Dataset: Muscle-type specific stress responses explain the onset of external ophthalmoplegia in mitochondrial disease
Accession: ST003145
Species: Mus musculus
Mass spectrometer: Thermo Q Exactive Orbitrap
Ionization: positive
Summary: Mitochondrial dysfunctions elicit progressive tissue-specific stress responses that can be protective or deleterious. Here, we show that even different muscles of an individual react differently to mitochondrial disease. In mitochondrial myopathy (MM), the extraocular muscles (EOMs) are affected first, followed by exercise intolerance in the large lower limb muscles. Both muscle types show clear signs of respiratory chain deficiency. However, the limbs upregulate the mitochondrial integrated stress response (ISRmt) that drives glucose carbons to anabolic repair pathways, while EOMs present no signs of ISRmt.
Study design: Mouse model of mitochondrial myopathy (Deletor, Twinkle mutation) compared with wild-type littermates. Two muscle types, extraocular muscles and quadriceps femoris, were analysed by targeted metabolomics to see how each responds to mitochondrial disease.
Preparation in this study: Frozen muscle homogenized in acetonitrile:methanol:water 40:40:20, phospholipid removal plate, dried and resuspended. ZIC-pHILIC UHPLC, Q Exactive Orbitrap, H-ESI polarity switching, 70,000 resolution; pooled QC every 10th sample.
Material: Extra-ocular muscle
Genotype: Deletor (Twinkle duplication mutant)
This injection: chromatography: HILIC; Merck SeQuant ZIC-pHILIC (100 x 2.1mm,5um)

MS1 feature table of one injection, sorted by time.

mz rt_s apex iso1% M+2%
275.171 401 1.6e5 - -
283.129 401 1.1e5 - -
72.053 401 1.1e5 - -
140.071 401 9.2e4 - -
86.060 402 4.1e5 - -
215.139 402 3.1e5 - -
319.194 402 1.4e5 - -
216.123 402 1.2e5 - -
209.117 402 9.2e4 - -
237.054 402 8.6e4 - -
360.195 402 8.0e4 - -
137.076 403 2.5e5 - -
297.153 403 9.8e4 - -
318.100 403 9.6e4 - -
257.149 403 9.1e4 - -
384.203 404 3.2e5 - -
212.118 404 3.2e5 17 -
203.081 404 1.6e5 - -
237.114 404 1.5e5 - -
183.069 404 8.4e4 - -
71.049 405 1.5e6 - -
190.107 405 1.3e6 - -
298.167 405 7.7e5 15 -
523.225 405 6.3e5 27 -
161.092 405 5.5e5 - -
165.076 405 2.5e5 - -
168.090 405 1.5e5 - -
271.140 405 1.2e5 - -
243.159 405 1.0e5 - -
362.120 405 8.3e4 - -
392.233 405 7.8e4 - -
142.098 405 7.6e4 - -
276.181 406 1.4e6 14 -
262.117 406 3.8e5 30 -
188.164 406 2.7e5 - -
98.060 406 1.0e5 - -
381.070 406 9.3e4 - -
76.039 406 8.0e4 - -
299.258 406 7.7e4 - -
84.053 406 7.6e4 - -
